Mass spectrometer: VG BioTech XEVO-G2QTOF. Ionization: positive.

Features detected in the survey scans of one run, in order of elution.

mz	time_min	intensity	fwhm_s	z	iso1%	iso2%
343.172	3.35	5.0e2	4	-	-	-
578.225	3.35	2.2e2	3	-	-	-
139.036	3.35	1.8e2	6	-	-	-
434.262	3.35	1.8e2	7	-	-	-
482.198	3.35	1.4e2	7	-	-	-
178.086	3.36	4.8e2	4	-	-	-
417.141	3.36	3.0e2	5	-	-	-
403.109	3.36	2.1e2	3	-	-	-
559.199	3.36	2.0e2	8	-	-	-
182.983	3.36	1.8e2	6	-	-	-
131.085	3.36	1.2e2	13	-	-	-
371.205	3.38	4.0e2	5	-	-	-
171.101	3.38	3.8e2	5	-	-	-
353.091	3.38	3.1e2	8	-	-	-
209.124	3.38	2.5e2	8	-	-	-
442.129	3.38	2.3e2	6	-	-	-
125.095	3.38	1.8e2	7	-	-	-
318.142	3.38	1.4e2	7	-	-	-
627.296	3.38	1.2e2	5	-	-	-
167.141	3.42	5.6e2	6	-	-	-
434.278	3.42	5.3e2	6	-	-	-
151.111	3.42	4.9e2	5	-	-	-
625.294	3.42	3.8e2	6	-	-	-
130.966	3.42	2.8e2	20	-	-	-
181.050	3.42	2.5e2	5	-	-	-
153.091	3.42	2.3e2	5	-	-	-
353.198	3.42	2.3e2	11	-	-	-
622.267	3.42	2.1e2	12	-	-	-
141.959	3.42	1.8e2	7	-	-	-
193.121	3.42	1.4e2	6	-	-	-
183.100	3.42	1.2e2	10	-	-	-
506.167	3.43	6.9e2	3	-	-	-
528.279	3.43	5.7e2	4	-	-	-
223.134	3.43	2.4e2	10	-	-	-
438.195	3.43	2.1e2	6	-	-	-
339.101	3.43	2.1e2	9	-	-	-
705.189	3.43	1.8e2	13	-	-	-
148.057	3.43	1.5e2	9	-	-	-
151.075	3.44	6.7e2	4	-	-	-
179.142	3.45	6.5e2	4	-	-	-
121.099	3.45	3.3e2	8	-	-	-
165.092	3.45	2.9e2	12	-	-	-
409.184	3.45	2.3e2	11	-	-	-
426.144	3.45	2.1e2	4	-	-	-
165.127	3.47	6.9e2	7	-	-	-
147.116	3.47	6.8e2	10	-	-	-
123.080	3.47	5.2e2	4	-	-	-
113.058	3.47	5.0e2	4	-	-	-
95.085	3.47	4.6e2	7	-	-	-
549.259	3.47	4.4e2	9	-	-	-
440.112	3.47	4.3e2	4	-	-	-
393.132	3.47	2.4e2	6	-	-	-
638.261	3.47	1.2e2	4	-	-	-
119.086	3.49	4.3e2	8	-	-	-
137.094	3.49	3.8e2	4	-	-	-
773.223	3.49	1.5e2	5	-	-	-
233.083	3.50	4.8e2	5	-	-	-
107.084	3.50	3.7e2	8	-	-	-
509.177	3.50	2.7e2	6	1	37	-
753.321	3.52	4.4e2	6	-	-	-
153.094	3.52	1.5e2	8	-	-	-
293.104	3.53	7.1e2	7	-	-	-
158.961	3.53	6.6e2	30	-	-	-
179.107	3.53	4.0e2	4	-	-	-
359.163	3.56	7.1e2	9	-	-	-
428.251	3.56	3.5e2	8	-	-	-
437.109	3.56	3.2e2	5	-	-	-
465.178	3.56	2.3e2	8	-	-	-
137.059	3.56	2.1e2	7	-	-	-
421.144	3.57	6.6e2	7	-	-	-
469.128	3.57	4.1e2	5	-	-	-
163.060	3.57	3.2e2	7	-	-	-
608.295	3.57	2.7e2	6	-	-	-
421.170	3.57	1.9e2	7	-	-	-
145.052	3.57	1.6e2	12	-	-	-
186.960	3.57	1.6e2	14	-	-	-
145.049	3.59	4.3e2	8	-	-	-
487.110	3.59	4.3e2	4	-	-	-
97.028	3.59	3.7e2	3	-	-	-
440.194	3.59	2.8e2	4	-	-	-
493.206	3.59	2.1e2	3	-	-	-
371.147	3.59	1.6e2	6	-	-	-
467.243	3.59	1.3e2	7	-	-	-
627.160	3.60	6.0e2	4	-	-	-
319.047	3.60	3.9e2	4	-	-	-
115.039	3.60	3.8e2	4	-	-	-
486.100	3.60	3.1e2	8	-	-	-
469.145	3.60	1.8e2	3	-	-	-
243.050	3.60	1.5e2	5	-	-	-
520.181	3.61	6.7e2	5	-	-	-
627.150	3.61	5.2e2	6	-	-	-
186.955	3.61	2.4e2	2	-	-	-
139.037	3.61	1.2e2	6	-	-	-
195.064	3.63	5.1e2	6	-	-	-
133.100	3.63	4.0e2	4	-	-	-
551.769	3.63	3.7e2	4	-	-	-
368.172	3.63	2.9e2	6	-	-	-
110.019	3.63	2.7e2	17	-	-	-
592.286	3.63	2.3e2	3	-	-	-
189.123	3.63	2.3e2	2	-	-	-
227.163	3.63	2.2e2	7	-	-	-
168.069	3.63	1.9e2	3	-	-	-
182.984	3.63	1.9e2	6	-	-	-
775.217	3.63	3.2e2	3	-	-	-
551.755	3.63	2.4e2	6	-	-	-
192.142	3.63	2.3e2	5	-	-	-
610.307	3.63	2.0e2	2	-	-	-
438.199	3.63	1.9e2	5	-	-	-
109.100	3.63	1.8e2	28	-	-	-
195.099	3.63	1.7e2	6	-	-	-
112.018	3.63	1.3e2	20	-	-	-
387.205	3.64	3.3e2	10	-	-	-
506.204	3.64	3.2e2	4	-	-	-
772.366	3.64	3.2e2	4	-	-	-
373.127	3.64	2.4e2	4	-	-	-
757.217	3.64	2.4e2	6	-	-	-
169.122	3.64	2.3e2	5	-	-	-
141.091	3.64	1.4e2	7	-	-	-
223.131	3.65	5.2e2	2	-	-	-
219.175	3.65	4.5e2	3	-	-	-
339.104	3.65	4.4e2	7	-	-	-
130.966	3.65	3.6e2	8	-	-	-
509.176	3.65	2.3e2	5	-	-	-
353.192	3.65	2.2e2	6	-	-	-
377.128	3.65	2.2e2	2	-	-	-
343.094	3.65	2.0e2	6	-	-	-
151.074	3.65	1.7e2	4	-	-	-
443.173	3.65	1.5e2	4	-	-	-
480.184	3.65	1.5e2	6	-	-	-
141.958	3.65	1.3e2	5	-	-	-
343.080	3.65	3.5e2	5	-	-	-
627.165	3.65	2.3e2	5	-	-	-
151.037	3.65	1.7e2	1	-	-	-
205.123	3.65	1.7e2	3	-	-	-
121.064	3.65	1.5e2	8	-	-	-
369.184	3.65	1.3e2	4	-	-	-
373.070	3.66	4.2e2	7	-	-	-
375.067	3.66	2.1e2	5	-	-	-
531.192	3.66	1.9e2	6	1	52	-
159.116	3.66	1.8e2	4	-	-	-
237.186	3.66	1.7e2	4	-	-	-
411.201	3.66	1.2e2	3	-	-	-
293.101	3.66	5.1e2	6	-	-	-
153.128	3.66	2.4e2	8	-	-	-
393.085	3.66	2.3e2	4	-	-	-
135.118	3.66	1.6e2	6	-	-	-
775.202	3.69	4.7e2	4	-	-	-
181.049	3.69	1.7e2	9	-	-	-
178.055	3.70	4.1e2	4	-	-	-
503.188	3.70	2.2e2	4	-	-	-
709.272	3.70	1.7e2	3	-	-	-
186.955	3.70	1.6e2	4	-	-	-
171.993	3.70	1.3e2	5	-	-	-
499.202	3.70	1.2e2	5	-	-	-
502.196	3.71	3.7e2	2	-	-	-
216.121	3.71	1.5e2	5	-	-	-
137.099	3.71	1.2e2	3	-	-	-
235.178	3.71	5.5e2	2	-	-	-
181.122	3.71	4.6e2	7	-	-	-
470.087	3.71	2.9e2	4	-	-	-
451.243	3.71	2.4e2	5	-	-	-
647.226	3.71	1.8e2	8	-	-	-
608.283	3.71	1.5e2	4	-	-	-
323.110	3.72	3.2e2	8	-	-	-
624.275	3.72	2.6e2	9	-	-	-
502.175	3.72	2.2e2	2	-	-	-
167.108	3.72	2.0e2	8	-	-	-
392.079	3.72	1.8e2	2	-	-	-
185.083	3.73	1.5e2	7	-	-	-
207.065	3.73	1.3e2	8	-	-	-
149.096	3.73	1.3e2	2	-	-	-
135.113	3.74	1.9e2	9	-	-	-
192.145	3.74	1.4e2	11	-	-	-
174.078	3.75	4.7e2	6	-	-	-
482.267	3.75	2.4e2	4	-	-	-
603.252	3.75	2.3e2	6	-	-	-
139.074	3.75	2.3e2	8	-	-	-
168.062	3.75	1.8e2	4	-	-	-
613.199	3.75	1.4e2	8	-	-	-
245.139	3.77	6.8e2	5	-	-	-
620.244	3.77	6.6e2	6	-	-	-
414.166	3.77	5.0e2	6	-	-	-
325.114	3.77	4.8e2	5	-	-	-
227.127	3.77	4.5e2	7	-	-	-
155.104	3.77	3.9e2	9	-	-	-
211.131	3.77	3.9e2	8	-	-	-
501.090	3.77	3.2e2	5	-	-	-
503.088	3.77	3.1e2	6	-	-	-
189.128	3.77	2.6e2	10	-	-	-
465.247	3.77	1.4e2	9	-	-	-
129.090	3.77	1.2e2	8	-	-	-
217.073	3.79	4.4e2	8	-	-	-
339.111	3.79	4.1e2	8	-	-	-
366.141	3.79	2.9e2	8	-	-	-
407.139	3.79	1.4e2	9	-	-	-
654.256	3.83	4.5e2	6	-	-	-
339.101	3.83	3.3e2	11	-	-	-
413.177	3.83	1.7e2	5	-	-	-
224.163	3.84	5.1e2	8	-	-	-
205.087	3.84	3.3e2	7	-	-	-
